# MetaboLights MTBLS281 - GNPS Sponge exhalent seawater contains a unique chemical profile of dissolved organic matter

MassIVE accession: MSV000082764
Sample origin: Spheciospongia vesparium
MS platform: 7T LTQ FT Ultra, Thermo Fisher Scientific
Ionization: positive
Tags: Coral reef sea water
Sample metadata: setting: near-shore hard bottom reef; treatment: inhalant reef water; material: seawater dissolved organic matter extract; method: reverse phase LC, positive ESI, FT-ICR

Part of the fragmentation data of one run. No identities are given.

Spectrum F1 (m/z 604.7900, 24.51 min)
198.121 = 81, 239.054 = 96, 286.014 = 126, 294.250 = 122, 325.167 = 124, 343.078 = 232, 369.178 = 77, 371.321 = 118, 400.092 = 143, 431.000 = 85, 435.130 = 70, 462.003 = 77, 473.224 = 190, 487.180 = 96, 491.257 = 116, 501.172 = 146, 503.264 = 113, 505.999 = 83, 510.669 = 234, 518.103 = 135, 533.021 = 234, 538.369 = 86, 540.920 = 227, 546.671 = 142, 548.201 = 95, 558.785 = 297, 561.173 = 619, 568.332 = 96, 569.289 = 312, 573.134 = 246, 574.079 = 72, 586.148 = 999, 586.918 = 968, 587.422 = 756, 588.413 = 165, 596.124 = 160

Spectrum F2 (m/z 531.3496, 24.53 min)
267.102 = 15, 272.981 = 16, 305.269 = 15, 331.185 = 92, 332.040 = 32, 343.330 = 26, 349.394 = 16, 372.767 = 30, 377.447 = 16, 392.339 = 13, 401.262 = 17, 403.243 = 11, 411.233 = 12, 451.103 = 16, 457.252 = 51, 467.448 = 11, 469.101 = 18, 471.226 = 29, 472.287 = 47, 473.226 = 19, 475.329 = 12, 485.184 = 72, 486.146 = 30, 486.782 = 15, 487.401 = 22, 488.163 = 30, 489.799 = 17, 495.133 = 41, 498.504 = 21, 499.216 = 18, 503.222 = 19, 504.094 = 19, 513.203 = 208, 514.182 = 79, 515.106 = 14, 531.349 = 999

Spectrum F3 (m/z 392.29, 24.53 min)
148.858 = 479, 149.930 = 246, 167.068 = 178, 199.016 = 49, 203.163 = 61, 206.240 = 105, 234.232 = 61, 236.976 = 114, 258.087 = 72, 266.208 = 93, 272.288 = 63, 276.173 = 55, 278.315 = 66, 279.023 = 118, 280.195 = 185, 292.133 = 64, 304.014 = 100, 306.348 = 112, 318.087 = 49, 320.263 = 52, 324.320 = 49, 332.124 = 116, 333.125 = 82, 334.298 = 87, 336.796 = 140, 344.327 = 92, 346.046 = 203, 347.058 = 234, 347.992 = 310, 349.964 = 53, 355.229 = 74, 356.145 = 112, 357.053 = 185, 374.164 = 999, 375.069 = 264, 378.355 = 48

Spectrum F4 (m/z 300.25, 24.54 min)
89.870 = 318, 118.088 = 475, 137.100 = 23, 146.942 = 27, 165.055 = 31, 179.211 = 62, 188.123 = 41, 189.063 = 40, 192.061 = 33, 218.112 = 22, 220.214 = 38, 227.189 = 999, 229.203 = 55, 232.118 = 81, 233.049 = 32, 234.214 = 29, 240.073 = 140, 241.112 = 83, 244.171 = 51, 253.980 = 168, 255.269 = 96, 256.142 = 108, 257.213 = 53, 258.099 = 84, 259.165 = 113, 263.145 = 24, 264.258 = 47, 265.049 = 30, 267.922 = 41, 270.167 = 101, 272.206 = 132, 273.118 = 193, 282.147 = 563, 283.150 = 274, 285.277 = 56, 286.097 = 65

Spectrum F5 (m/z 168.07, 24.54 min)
85.036 = 24, 95.977 = 59, 97.015 = 26, 97.981 = 79, 108.030 = 87, 108.979 = 82, 112.014 = 21, 123.904 = 225, 125.016 = 117, 125.924 = 999, 126.893 = 116, 137.149 = 31, 137.942 = 372, 139.999 = 255, 150.051 = 502, 151.127 = 187

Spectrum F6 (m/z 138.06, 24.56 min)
84.026 = 46, 95.917 = 999, 96.914 = 397, 110.028 = 454, 110.951 = 55, 120.017 = 199

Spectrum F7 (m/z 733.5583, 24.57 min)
307.117 = 136, 345.202 = 203, 380.073 = 252, 387.386 = 112, 400.116 = 100, 419.333 = 24, 448.434 = 236, 471.111 = 97, 472.361 = 117, 474.280 = 251, 504.029 = 133, 547.992 = 232, 573.417 = 41, 581.758 = 196, 587.036 = 195, 603.194 = 142, 618.164 = 138, 651.474 = 473, 652.111 = 138, 673.963 = 289, 686.791 = 517, 687.755 = 290, 689.266 = 674, 694.152 = 643, 696.195 = 82, 697.380 = 385, 698.014 = 824, 699.010 = 215, 701.333 = 31, 703.445 = 104, 712.948 = 103, 714.436 = 566, 715.280 = 999, 716.180 = 327

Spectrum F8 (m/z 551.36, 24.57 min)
212.150 = 251, 243.277 = 129, 251.233 = 119, 262.133 = 135, 287.144 = 297, 299.155 = 190, 303.346 = 157, 307.185 = 113, 325.364 = 231, 347.174 = 152, 364.115 = 107, 367.212 = 112, 413.267 = 124, 423.482 = 138, 425.178 = 999, 426.341 = 107, 431.263 = 223, 447.368 = 241, 451.438 = 192, 461.238 = 159, 465.225 = 757, 466.208 = 332, 470.967 = 127, 483.099 = 188, 488.469 = 158, 493.188 = 108, 506.867 = 332, 519.064 = 247, 520.815 = 146, 523.710 = 177, 527.490 = 160, 532.606 = 430, 533.299 = 817, 534.026 = 748, 535.712 = 178, 536.908 = 117

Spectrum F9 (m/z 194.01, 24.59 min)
84.110 = 20, 95.907 = 62, 97.958 = 54, 104.919 = 41, 108.984 = 219, 110.015 = 51, 112.097 = 91, 122.025 = 43, 124.044 = 20, 127.004 = 27, 134.057 = 28, 134.987 = 308, 135.914 = 246, 136.935 = 97, 138.023 = 236, 139.005 = 32, 147.064 = 80, 148.027 = 225, 149.930 = 178, 151.099 = 139, 151.963 = 380, 153.106 = 462, 155.944 = 28, 159.088 = 80, 161.036 = 58, 161.946 = 45, 163.047 = 77, 164.212 = 21, 165.074 = 227, 166.137 = 415, 167.019 = 33, 174.117 = 26, 175.019 = 224, 176.073 = 999, 176.966 = 223, 179.139 = 28

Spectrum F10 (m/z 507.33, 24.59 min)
155.037 = 134, 171.195 = 80, 199.022 = 159, 201.014 = 74, 214.017 = 70, 243.158 = 98, 277.255 = 85, 287.225 = 153, 309.151 = 187, 323.238 = 214, 345.070 = 92, 375.106 = 205, 381.238 = 999, 382.213 = 299, 400.067 = 103, 407.272 = 120, 419.323 = 137, 421.129 = 607, 422.257 = 124, 425.220 = 68, 433.216 = 119, 435.335 = 230, 445.243 = 196, 447.068 = 105, 449.323 = 71, 452.087 = 146, 461.298 = 129, 463.250 = 356, 464.100 = 152, 471.250 = 120, 477.239 = 130, 479.318 = 117, 489.110 = 844, 490.011 = 260, 491.959 = 134, 498.896 = 98

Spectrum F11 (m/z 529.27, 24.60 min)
255.222 = 77, 274.845 = 126, 285.348 = 251, 291.113 = 72, 298.164 = 107, 302.737 = 364, 308.015 = 79, 333.750 = 152, 340.932 = 74, 342.095 = 97, 348.056 = 112, 359.149 = 244, 368.248 = 105, 375.157 = 79, 388.240 = 121, 399.055 = 159, 403.126 = 333, 413.159 = 72, 416.391 = 77, 423.451 = 75, 442.279 = 96, 445.223 = 244, 456.432 = 143, 461.349 = 72, 470.041 = 91, 483.377 = 195, 485.079 = 81, 486.371 = 226, 493.175 = 148, 494.207 = 140, 502.250 = 125, 504.341 = 141, 510.309 = 255, 511.093 = 999, 512.301 = 313, 520.776 = 104

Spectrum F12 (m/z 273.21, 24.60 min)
185.050 = 52, 198.982 = 461, 214.041 = 34, 216.920 = 76, 231.109 = 36, 241.042 = 999, 245.128 = 23, 255.115 = 109, 256.059 = 51, 259.033 = 101

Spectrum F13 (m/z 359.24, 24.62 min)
137.113 = 61, 179.109 = 40, 183.118 = 34, 185.227 = 54, 186.990 = 56, 196.072 = 37, 223.192 = 35, 225.047 = 67, 229.219 = 38, 245.219 = 38, 246.077 = 46, 252.949 = 75, 254.914 = 81, 261.211 = 80, 269.203 = 36, 273.096 = 34, 274.327 = 46, 289.281 = 79, 291.216 = 36, 297.168 = 81, 298.288 = 80, 299.251 = 70, 300.020 = 71, 301.053 = 82, 303.154 = 48, 313.067 = 200, 313.865 = 68, 315.154 = 170, 316.340 = 170, 321.387 = 37, 323.165 = 117, 324.073 = 66, 331.122 = 35, 339.946 = 32, 341.136 = 999, 342.195 = 278

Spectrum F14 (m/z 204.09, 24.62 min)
83.998 = 25, 119.977 = 24, 125.924 = 713, 137.987 = 125, 144.139 = 33, 147.985 = 24, 159.117 = 21, 162.134 = 61, 162.966 = 63, 167.893 = 405, 176.051 = 92, 185.994 = 999, 187.071 = 42, 189.017 = 92

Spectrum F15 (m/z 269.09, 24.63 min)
190.932 = 21, 193.937 = 372, 194.981 = 999, 209.174 = 50, 212.256 = 24, 213.238 = 33, 223.127 = 36, 227.174 = 34, 227.993 = 24, 233.253 = 42, 241.190 = 38, 250.214 = 40, 251.114 = 255, 252.281 = 57, 254.168 = 23

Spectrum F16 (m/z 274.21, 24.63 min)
159.995 = 27, 184.996 = 41, 186.124 = 35, 196.159 = 36, 199.140 = 133, 200.054 = 301, 214.211 = 34, 217.109 = 54, 218.111 = 49, 228.163 = 36, 229.136 = 21, 232.104 = 55, 240.877 = 77, 242.080 = 999, 245.229 = 26, 246.117 = 56, 256.059 = 230, 257.059 = 49, 259.279 = 33, 260.040 = 129

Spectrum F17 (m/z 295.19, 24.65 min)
120.936 = 58, 126.120 = 34, 134.938 = 34, 140.059 = 54, 149.171 = 32, 162.867 = 67, 172.187 = 45, 193.126 = 33, 201.110 = 55, 205.077 = 64, 209.038 = 35, 223.212 = 39, 226.905 = 136, 231.120 = 47, 232.006 = 36, 233.838 = 45, 235.218 = 76, 236.234 = 183, 237.089 = 55, 238.112 = 68, 239.026 = 165, 249.241 = 114, 250.244 = 110, 252.087 = 49, 253.205 = 81, 254.110 = 111, 256.063 = 40, 259.210 = 154, 265.233 = 75, 266.278 = 43, 267.185 = 338, 276.264 = 132, 277.115 = 999, 278.116 = 152, 280.246 = 97, 282.878 = 40

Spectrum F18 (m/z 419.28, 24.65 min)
134.982 = 38, 141.044 = 41, 156.063 = 38, 171.025 = 78, 202.119 = 31, 212.156 = 67, 227.157 = 50, 237.158 = 31, 275.104 = 37, 292.014 = 56, 293.088 = 999, 294.239 = 83, 299.961 = 52, 301.142 = 31, 314.919 = 57, 317.280 = 36, 319.218 = 36, 321.189 = 30, 331.218 = 32, 333.367 = 179, 359.092 = 233, 361.002 = 73, 363.202 = 34, 373.251 = 76, 375.049 = 115, 376.227 = 59, 376.885 = 33, 378.304 = 60, 383.173 = 184, 387.205 = 65, 392.107 = 39, 401.191 = 658, 402.155 = 304, 403.184 = 34, 404.424 = 44, 405.332 = 44

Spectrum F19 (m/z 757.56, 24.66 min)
271.089 = 453, 345.073 = 233, 346.911 = 138, 369.114 = 138, 416.288 = 156, 421.421 = 215, 439.032 = 116, 471.564 = 274, 475.113 = 178, 481.036 = 165, 494.329 = 277, 504.242 = 133, 509.290 = 514, 552.155 = 177, 569.613 = 280, 581.492 = 301, 596.530 = 120, 598.227 = 252, 631.449 = 149, 639.783 = 180, 650.052 = 263, 668.232 = 183, 671.158 = 518, 678.869 = 223, 683.113 = 133, 689.122 = 187, 699.381 = 519, 703.538 = 191, 711.257 = 245, 713.206 = 999, 714.484 = 495, 719.618 = 483, 739.390 = 697, 740.195 = 137, 741.082 = 123, 757.562 = 298

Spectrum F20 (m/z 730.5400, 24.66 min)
238.122 = 105, 280.107 = 107, 311.970 = 93, 338.036 = 98, 364.333 = 32, 368.877 = 175, 379.059 = 307, 424.741 = 459, 439.189 = 100, 450.250 = 47, 453.500 = 45, 459.205 = 74, 463.374 = 132, 491.244 = 230, 496.728 = 348, 506.705 = 121, 543.192 = 111, 549.243 = 161, 568.125 = 123, 584.109 = 127, 588.235 = 558, 589.560 = 725, 591.309 = 375, 614.527 = 176, 632.301 = 643, 640.313 = 335, 643.125 = 219, 648.448 = 87, 661.286 = 175, 662.198 = 299, 670.288 = 183, 673.948 = 183, 675.783 = 90, 695.205 = 142, 712.050 = 999, 713.244 = 654

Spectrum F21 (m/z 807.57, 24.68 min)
301.917 = 55, 359.980 = 357, 364.339 = 214, 377.036 = 62, 383.277 = 443, 396.297 = 57, 426.250 = 142, 455.246 = 292, 458.837 = 183, 477.213 = 117, 478.217 = 97, 485.414 = 226, 506.861 = 81, 508.347 = 209, 509.442 = 125, 561.504 = 148, 569.326 = 440, 573.213 = 332, 591.987 = 352, 615.896 = 284, 619.534 = 134, 634.948 = 121, 642.550 = 120, 665.625 = 142, 675.585 = 224, 681.229 = 230, 702.528 = 153, 727.329 = 234, 728.418 = 198, 745.164 = 147, 747.110 = 425, 760.815 = 292, 761.410 = 380, 763.256 = 379, 788.946 = 207, 789.683 = 999

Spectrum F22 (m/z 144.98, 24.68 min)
72.971 = 50, 85.052 = 151, 85.971 = 54, 88.048 = 38, 97.953 = 33, 99.116 = 41, 101.034 = 26, 103.032 = 27, 103.856 = 999, 115.031 = 21, 126.089 = 35, 126.991 = 89

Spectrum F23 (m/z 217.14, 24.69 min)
72.944 = 22, 106.975 = 20, 121.151 = 26, 123.038 = 47, 129.133 = 79, 134.014 = 29, 135.137 = 27, 147.169 = 28, 149.040 = 52, 154.897 = 24, 159.934 = 41, 171.079 = 46, 171.872 = 26, 173.054 = 100, 174.223 = 25, 175.046 = 194, 175.995 = 186, 177.107 = 30, 180.884 = 69, 185.121 = 44, 187.160 = 114, 188.149 = 59, 189.137 = 259, 189.999 = 34, 199.005 = 999, 200.047 = 85, 202.046 = 81, 207.853 = 22

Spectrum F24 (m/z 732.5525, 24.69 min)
252.285 = 122, 308.322 = 395, 317.359 = 98, 325.924 = 167, 336.099 = 187, 352.916 = 132, 354.363 = 52, 370.085 = 130, 372.199 = 83, 403.279 = 97, 413.955 = 113, 418.333 = 29, 464.303 = 544, 476.448 = 215, 480.502 = 117, 490.333 = 29, 520.575 = 187, 533.312 = 151, 538.083 = 29, 548.793 = 115, 578.780 = 217, 591.090 = 206, 597.979 = 201, 604.118 = 88, 632.044 = 95, 635.532 = 116, 652.271 = 387, 675.899 = 227, 685.115 = 105, 687.097 = 213, 688.193 = 58, 689.422 = 395, 696.480 = 385, 697.777 = 70, 714.029 = 999, 715.036 = 197

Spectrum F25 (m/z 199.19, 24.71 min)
68.972 = 117, 80.915 = 728, 82.037 = 215, 82.945 = 363, 83.920 = 264, 86.002 = 204, 93.080 = 143, 93.888 = 186, 96.031 = 218, 96.948 = 385, 98.002 = 657, 100.018 = 191, 107.090 = 163, 108.035 = 102, 109.988 = 120, 112.109 = 204, 114.985 = 115, 121.044 = 195, 121.980 = 358, 125.002 = 121, 125.926 = 238, 126.889 = 84, 129.038 = 293, 136.133 = 128, 137.139 = 106, 138.955 = 429, 140.127 = 207, 141.165 = 301, 156.063 = 98, 157.103 = 252, 158.065 = 114, 166.990 = 125, 170.890 = 254, 180.982 = 999, 181.823 = 149, 190.114 = 159

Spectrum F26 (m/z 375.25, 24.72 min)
199.009 = 130, 241.155 = 51, 245.202 = 61, 248.195 = 131, 249.040 = 388, 257.185 = 70, 286.212 = 60, 287.308 = 66, 304.127 = 68, 305.232 = 60, 306.199 = 65, 307.291 = 75, 311.146 = 89, 313.090 = 74, 314.288 = 123, 315.217 = 142, 316.098 = 133, 317.177 = 103, 318.091 = 54, 319.126 = 82, 328.949 = 258, 330.225 = 283, 330.993 = 155, 332.234 = 90, 332.991 = 152, 334.304 = 126, 337.084 = 61, 338.243 = 96, 338.966 = 95, 343.160 = 78, 345.254 = 66, 346.357 = 118, 347.231 = 50, 356.183 = 446, 357.243 = 999, 358.122 = 198

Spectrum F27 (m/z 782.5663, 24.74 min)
294.167 = 35, 348.083 = 32, 376.867 = 244, 401.960 = 95, 434.218 = 150, 452.796 = 136, 464.211 = 155, 496.417 = 35, 539.003 = 350, 540.964 = 449, 563.408 = 172, 572.366 = 161, 596.765 = 235, 600.959 = 170, 621.000 = 45, 626.742 = 196, 636.222 = 423, 658.833 = 40, 666.252 = 199, 691.202 = 77, 696.866 = 110, 697.383 = 773, 700.559 = 431, 710.374 = 410, 716.116 = 78, 718.500 = 32, 719.246 = 308, 736.702 = 177, 738.335 = 420, 741.720 = 401, 750.142 = 257, 764.211 = 999

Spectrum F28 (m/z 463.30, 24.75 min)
195.165 = 44, 198.994 = 97, 204.104 = 49, 221.191 = 47, 237.267 = 57, 243.151 = 91, 259.211 = 61, 281.129 = 85, 302.020 = 108, 319.266 = 79, 337.235 = 853, 338.225 = 144, 359.207 = 56, 361.396 = 55, 369.064 = 51, 374.738 = 58, 376.218 = 63, 377.328 = 303, 383.295 = 45, 384.249 = 111, 392.303 = 79, 402.054 = 108, 403.302 = 115, 404.085 = 53, 405.065 = 161, 406.257 = 53, 407.325 = 55, 413.354 = 48, 417.098 = 54, 419.153 = 278, 420.181 = 142, 427.326 = 261, 431.230 = 115, 445.007 = 999, 445.769 = 204, 446.441 = 348

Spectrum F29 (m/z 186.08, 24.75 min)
59.972 = 28, 126.033 = 201, 126.874 = 36, 130.133 = 58, 138.021 = 82, 139.955 = 22, 142.011 = 57, 143.973 = 274, 150.106 = 50, 156.180 = 41, 158.079 = 61, 159.106 = 39, 167.996 = 999, 171.104 = 28

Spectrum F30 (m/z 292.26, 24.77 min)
178.173 = 22, 219.153 = 999, 230.241 = 22, 247.099 = 44, 248.089 = 40, 249.112 = 43, 250.721 = 46, 264.103 = 38, 265.220 = 28, 274.172 = 313, 275.125 = 81

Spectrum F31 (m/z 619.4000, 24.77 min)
222.100 = 154, 291.063 = 164, 342.684 = 164, 355.349 = 180, 357.077 = 148, 384.460 = 142, 390.314 = 194, 391.183 = 228, 393.486 = 273, 419.100 = 697, 443.053 = 160, 472.976 = 140, 486.415 = 289, 503.422 = 349, 514.843 = 149, 520.382 = 251, 523.202 = 163, 531.359 = 276, 533.413 = 190, 534.320 = 277, 537.450 = 208, 538.547 = 428, 539.348 = 193, 547.364 = 180, 561.771 = 174, 572.915 = 273, 575.195 = 330, 575.812 = 150, 576.536 = 441, 583.396 = 138, 591.082 = 172, 592.092 = 160, 600.650 = 371, 601.438 = 999, 602.030 = 153, 603.383 = 319

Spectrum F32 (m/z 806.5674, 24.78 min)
376.171 = 224, 396.013 = 140, 401.374 = 267, 405.138 = 277, 410.193 = 55, 426.147 = 254, 431.417 = 28, 529.478 = 167, 535.142 = 166, 626.667 = 29, 642.526 = 88, 644.633 = 45, 674.046 = 55, 690.134 = 240, 691.954 = 79, 708.361 = 126, 710.424 = 999, 726.106 = 201, 726.698 = 43, 734.474 = 145, 747.215 = 234, 747.719 = 245, 762.078 = 455, 770.334 = 320, 788.178 = 219

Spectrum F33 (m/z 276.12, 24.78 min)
111.907 = 30, 127.149 = 54, 133.101 = 35, 138.056 = 37, 160.194 = 69, 163.056 = 38, 178.197 = 58, 180.021 = 45, 190.145 = 79, 191.203 = 33, 193.209 = 34, 194.180 = 93, 200.128 = 45, 202.008 = 54, 203.013 = 66, 204.087 = 64, 205.103 = 36, 216.180 = 107, 217.258 = 145, 225.981 = 31, 229.234 = 33, 230.093 = 244, 231.103 = 63, 232.232 = 116, 233.089 = 36, 234.100 = 108, 235.131 = 54, 240.736 = 45, 244.091 = 79, 246.128 = 74, 247.156 = 40, 248.097 = 205, 249.115 = 63, 258.113 = 999, 259.245 = 125, 261.289 = 38

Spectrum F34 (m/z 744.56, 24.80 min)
344.926 = 191, 353.958 = 66, 355.059 = 290, 375.342 = 155, 382.007 = 302, 385.031 = 258, 400.291 = 123, 488.099 = 271, 492.226 = 71, 528.858 = 93, 539.199 = 102, 550.450 = 102, 575.421 = 183, 582.272 = 74, 585.233 = 180, 609.898 = 999, 612.056 = 85, 617.859 = 162, 618.528 = 97, 634.127 = 142, 641.584 = 158, 646.919 = 285, 648.197 = 150, 652.944 = 177, 656.218 = 236, 662.165 = 128, 668.515 = 250, 682.291 = 585, 686.509 = 180, 697.533 = 233, 698.211 = 182, 702.562 = 174, 717.440 = 89, 726.631 = 730, 727.295 = 326, 727.946 = 90

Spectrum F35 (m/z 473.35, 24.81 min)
281.237 = 32, 285.869 = 52, 287.054 = 36, 298.365 = 33, 299.125 = 53, 313.359 = 47, 335.153 = 61, 337.136 = 60, 345.128 = 62, 346.230 = 88, 357.232 = 39, 380.890 = 48, 385.264 = 48, 386.035 = 37, 387.128 = 60, 392.424 = 34, 399.249 = 35, 405.069 = 89, 409.298 = 80, 412.306 = 32, 413.259 = 755, 415.173 = 123, 419.063 = 78, 426.251 = 37, 427.131 = 230, 428.174 = 80, 428.949 = 135, 430.111 = 90, 431.185 = 999, 431.980 = 62, 437.383 = 46, 438.424 = 60, 441.214 = 36, 444.433 = 66, 455.146 = 345, 456.243 = 326

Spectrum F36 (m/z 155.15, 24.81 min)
72.923 = 999, 96.057 = 50, 100.117 = 37, 111.968 = 44, 112.890 = 65, 113.859 = 324, 127.153 = 30, 136.981 = 170, 138.054 = 63

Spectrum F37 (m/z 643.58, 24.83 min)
217.253 = 312, 285.168 = 247, 310.262 = 186, 312.873 = 132, 324.313 = 159, 379.449 = 151, 382.952 = 173, 387.172 = 610, 421.251 = 213, 423.227 = 257, 443.463 = 269, 451.505 = 232, 457.145 = 150, 494.199 = 228, 495.229 = 213, 498.117 = 357, 517.515 = 271, 534.401 = 167, 545.335 = 205, 557.371 = 289, 558.946 = 387, 563.384 = 408, 575.246 = 181, 575.949 = 165, 580.374 = 138, 580.996 = 245, 585.308 = 549, 597.153 = 274, 599.387 = 349, 607.986 = 132, 614.393 = 181, 615.483 = 219, 624.968 = 999, 626.006 = 887, 626.644 = 139, 634.142 = 281

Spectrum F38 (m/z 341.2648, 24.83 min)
147.118 = 33, 149.114 = 42, 156.068 = 32, 174.212 = 76, 182.896 = 64, 187.226 = 39, 200.183 = 45, 239.257 = 32, 243.197 = 33, 253.159 = 61, 254.264 = 62, 256.169 = 32, 258.221 = 43, 267.243 = 39, 268.999 = 77, 270.083 = 116, 278.915 = 83, 282.111 = 42, 283.043 = 65, 285.191 = 112, 287.048 = 35, 295.200 = 136, 296.140 = 57, 297.230 = 175, 298.299 = 146, 299.202 = 97, 300.242 = 45, 305.182 = 71, 309.176 = 110, 313.196 = 64, 314.051 = 136, 323.113 = 999, 324.172 = 377, 325.317 = 57, 326.261 = 74, 327.343 = 87

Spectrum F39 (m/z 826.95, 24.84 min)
284.917 = 32, 377.317 = 216, 378.081 = 123, 400.149 = 228, 405.294 = 342, 414.396 = 255, 479.123 = 80, 521.399 = 414, 552.868 = 121, 582.699 = 75, 594.046 = 127, 650.676 = 352, 651.474 = 574, 654.999 = 260, 677.608 = 76, 699.597 = 173, 700.535 = 159, 708.533 = 234, 730.785 = 185, 744.872 = 54, 745.530 = 67, 752.966 = 82, 758.993 = 290, 765.280 = 273, 767.000 = 24, 772.280 = 93, 785.305 = 65, 807.982 = 182, 808.775 = 92, 809.448 = 530, 817.937 = 999

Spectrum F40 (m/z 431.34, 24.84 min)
187.084 = 21, 256.283 = 22, 260.149 = 28, 338.240 = 22, 340.988 = 26, 345.138 = 28, 347.081 = 31, 362.736 = 23, 371.289 = 39, 372.259 = 46, 373.126 = 77, 374.240 = 26, 385.136 = 20, 387.187 = 24, 395.111 = 29, 403.475 = 27, 413.255 = 999, 414.172 = 101
